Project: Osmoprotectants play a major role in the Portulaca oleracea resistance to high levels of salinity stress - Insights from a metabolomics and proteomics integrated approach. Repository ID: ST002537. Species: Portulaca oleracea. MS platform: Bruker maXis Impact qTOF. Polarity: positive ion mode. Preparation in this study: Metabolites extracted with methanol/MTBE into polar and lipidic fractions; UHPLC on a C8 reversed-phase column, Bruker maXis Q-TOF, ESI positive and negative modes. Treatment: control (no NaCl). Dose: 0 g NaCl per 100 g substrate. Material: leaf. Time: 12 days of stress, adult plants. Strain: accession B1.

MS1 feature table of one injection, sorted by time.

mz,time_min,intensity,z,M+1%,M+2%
149.0,11.49,1.8e3,-,-,-
105.0,11.50,1.9e3,-,-,-
160.0,11.51,2.0e3,-,-,-
149.0,11.53,1.4e3,-,-,-
227.2,11.57,3.0e3,-,-,-
106.0,11.58,1.8e3,-,-,-
244.2,11.59,1.5e3,-,-,-
266.2,11.59,1.4e3,-,-,-
650.3,11.60,2.0e3,-,-,-
119.1,11.62,1.4e3,-,-,-
103.1,11.66,1.7e3,-,-,-
225.1,11.67,1.5e3,-,-,-
149.0,11.70,1.4e3,-,-,-
186.0,11.78,2.3e3,-,-,-
119.1,11.79,1.5e3,-,-,-
159.0,11.79,1.4e3,-,-,-
106.0,11.79,1.4e3,-,-,-
225.1,11.79,1.3e3,-,-,-
160.0,11.85,2.2e3,-,-,-
98.0,11.87,1.7e3,-,-,-
149.0,11.93,1.9e3,-,-,-
159.0,12.02,1.2e3,-,-,-
105.0,12.03,1.9e3,-,-,-
119.1,12.03,1.5e3,-,-,-
103.1,12.06,2.0e3,-,-,-
159.0,12.11,1.5e3,-,-,-
225.1,12.14,1.6e3,-,-,-
177.0,12.29,1.2e3,-,-,-
159.0,12.30,1.1e3,-,-,-
132.0,12.36,1.4e3,-,-,-
203.2,12.37,2.1e3,-,-,-
469.2,12.37,1.4e3,-,-,-
102.1,12.38,1.6e3,-,-,-
89.0,12.39,1.1e3,-,-,-
203.0,12.41,2.2e3,-,-,-
225.1,12.44,1.8e3,-,-,-
119.1,12.45,1.7e3,-,-,-
103.1,12.45,1.5e3,-,-,-
218.0,12.46,1.6e3,-,-,-
149.0,12.47,2.3e3,-,-,-
159.0,12.54,1.3e3,-,-,-
240.2,12.55,2.0e3,-,-,-
89.0,12.56,1.3e3,-,-,-
343.3,12.56,2.4e3,-,-,-
96.5,12.57,2.6e3,-,-,-
175.1,12.58,2.7e3,-,-,-
119.1,12.59,1.3e3,-,-,-
211.2,12.61,2.9e3,-,-,-
266.2,12.61,1.4e3,-,-,-
229.2,12.63,1.4e3,-,-,-
218.0,12.65,1.4e3,-,-,-
103.1,12.66,1.4e3,-,-,-
132.0,12.68,1.6e3,-,-,-
119.1,12.73,1.4e3,-,-,-
177.0,12.75,1.3e3,-,-,-
114.0,12.76,2.4e3,-,-,-
103.1,12.78,1.7e3,-,-,-
225.1,12.80,1.3e3,-,-,-
119.1,12.80,1.2e3,-,-,-
103.1,12.85,1.2e3,-,-,-
225.1,12.89,1.3e3,-,-,-
254.2,12.91,2.1e3,-,-,-
100.5,12.92,1.8e3,-,-,-
149.0,12.94,1.5e3,-,-,-
107.0,12.99,1.6e3,-,-,-
132.0,12.99,1.5e3,-,-,-
225.1,13.00,1.3e3,-,-,-
102.1,13.02,1.5e3,-,-,-
119.1,13.04,1.5e3,-,-,-
225.1,13.06,1.8e3,-,-,-
96.5,13.07,1.9e3,-,-,-
103.1,13.10,1.4e3,-,-,-
149.0,13.19,1.4e3,-,-,-
158.2,13.20,1.4e3,-,-,-
111.0,13.20,1.3e3,-,-,-
105.0,13.20,2.2e3,-,-,-
394.1,13.22,2.1e3,-,-,-
225.1,13.22,1.5e3,-,-,-
226.2,13.22,1.5e3,-,-,-
323.1,13.24,2.1e3,-,-,-
436.1,13.25,1.8e3,-,-,-
345.1,13.25,2.0e3,-,-,-
132.0,13.27,1.6e3,-,-,-
203.0,13.29,1.4e3,-,-,-
116.0,13.29,1.6e3,-,-,-
100.1,13.30,1.6e3,-,-,-
103.1,13.30,1.4e3,-,-,-
287.1,13.31,1.4e3,-,-,-
149.0,13.31,1.7e3,-,-,-
194.1,13.32,2.8e3,-,-,-
203.0,13.37,1.7e3,-,-,-
132.0,13.37,1.6e3,-,-,-
158.2,13.40,1.5e3,-,-,-
160.0,13.42,1.7e3,-,-,-
186.0,13.43,1.7e3,-,-,-
261.9,13.44,1.7e3,-,-,-
371.3,13.47,1.8e3,-,-,-
225.1,13.47,1.7e3,-,-,-
149.0,13.47,1.6e3,-,-,-
144.0,13.48,1.8e3,-,-,-
96.5,13.51,2.5e3,-,-,-
233.9,13.54,1.8e3,-,-,-
194.1,13.56,2.8e3,-,-,-
304.3,13.57,2.1e3,-,-,-
243.9,13.58,1.3e3,-,-,-
149.0,13.60,1.7e3,-,-,-
264.0,13.61,1.6e3,-,-,-
323.1,13.61,2.5e3,-,-,-
538.0,13.61,1.7e3,-,-,-
282.0,13.61,1.6e3,-,-,-
394.1,13.62,2.6e3,-,-,-
345.1,13.62,2.6e3,-,-,-
160.0,13.63,1.6e3,-,-,-
160.0,13.68,1.5e3,-,-,-
158.2,13.69,1.6e3,-,-,-
225.1,13.76,1.7e3,-,-,-
160.0,13.78,1.3e3,-,-,-
105.0,13.81,1.7e3,-,-,-
95.5,13.86,1.4e3,-,-,-
259.9,13.88,1.7e3,-,-,-
209.2,13.88,1.5e3,-,-,-
149.0,13.90,1.6e3,-,-,-
142.0,13.92,1.6e3,-,-,-
162.0,13.93,2.2e3,-,-,-
114.0,13.94,1.4e3,-,-,-
158.2,13.97,1.9e3,-,-,-
263.9,13.98,1.7e3,-,-,-
167.1,14.01,2.9e3,-,-,-
195.1,14.02,2.0e3,-,-,-
453.2,14.03,1.4e3,-,-,-
201.0,14.04,1.2e3,-,-,-
225.1,14.07,1.2e3,-,-,-
498.3,14.08,1.2e3,-,-,-
233.9,14.09,2.3e3,-,-,-
256.9,14.09,2.1e3,-,-,-
124.1,14.09,1.6e3,-,-,-
99.0,14.09,1.3e3,-,-,-
144.0,14.09,2.2e3,-,-,-
185.0,14.09,1.6e3,-,-,-
117.0,14.11,1.5e3,-,-,-
112.0,14.11,1.5e3,-,-,-
245.9,14.11,1.2e3,-,-,-
284.9,14.13,1.7e3,-,-,-
134.0,14.13,1.5e3,-,-,-
86.5,14.15,1.8e3,-,-,-
158.2,14.16,1.5e3,-,-,-
353.3,14.17,1.9e3,-,-,-
463.1,14.18,2.0e3,-,-,-
113.1,14.18,1.9e3,-,-,-
331.0,14.18,1.8e3,-,-,-
480.1,14.18,1.7e3,-,-,-
376.1,14.19,2.9e3,-,-,-
742.2,14.19,2.0e3,-,-,-
285.3,14.20,2.5e3,-,-,-
326.0,14.20,2.4e3,-,-,-
340.2,14.20,1.9e3,-,-,-
349.0,14.20,1.9e3,-,-,-
361.1,14.21,2.8e3,-,-,-
657.2,14.21,1.7e3,-,-,-
149.0,14.21,1.4e3,-,-,-
438.1,14.21,2.8e3,-,-,-
481.1,14.21,2.2e3,-,-,-
721.2,14.21,2.1e3,-,-,-
540.0,14.22,1.9e3,-,-,-
124.1,14.22,1.6e3,-,-,-
801.1,14.22,1.3e3,-,-,-
241.1,14.22,1.3e3,-,-,-
436.1,14.22,2.3e3,-,-,-
367.1,14.23,1.1e3,-,-,-
458.1,14.23,1.7e3,-,-,-
139.0,14.25,1.4e3,-,-,-
97.5,14.27,1.4e3,-,-,-
453.2,14.28,1.5e3,-,-,-
117.0,14.28,1.5e3,-,-,-
110.5,14.29,1.3e3,-,-,-
215.9,14.32,1.3e3,-,-,-
109.0,14.33,1.8e3,-,-,-
479.2,14.33,1.7e3,-,-,-
112.0,14.34,1.8e3,-,-,-
200.2,14.34,1.9e3,-,-,-
149.0,14.36,2.1e3,-,-,-
258.9,14.36,1.9e3,-,-,-
86.5,14.36,2.0e3,-,-,-
259.9,14.37,1.1e3,-,-,-
280.3,14.37,2.4e3,-,-,-
99.0,14.37,2.1e3,-,-,-
339.3,14.38,2.6e3,-,-,-
133.9,14.39,1.7e3,-,-,-
117.5,14.40,1.6e3,-,-,-
100.0,14.41,1.3e3,-,-,-
149.0,14.41,1.8e3,-,-,-
139.0,14.41,1.5e3,-,-,-
110.5,14.42,1.6e3,-,-,-
101.1,14.46,1.4e3,-,-,-
124.1,14.47,2.2e3,-,-,-
185.0,14.47,1.9e3,-,-,-
79.0,14.47,1.3e3,-,-,-
369.4,14.47,1.8e3,-,-,-
109.0,14.47,1.7e3,-,-,-
133.9,14.49,1.7e3,-,-,-
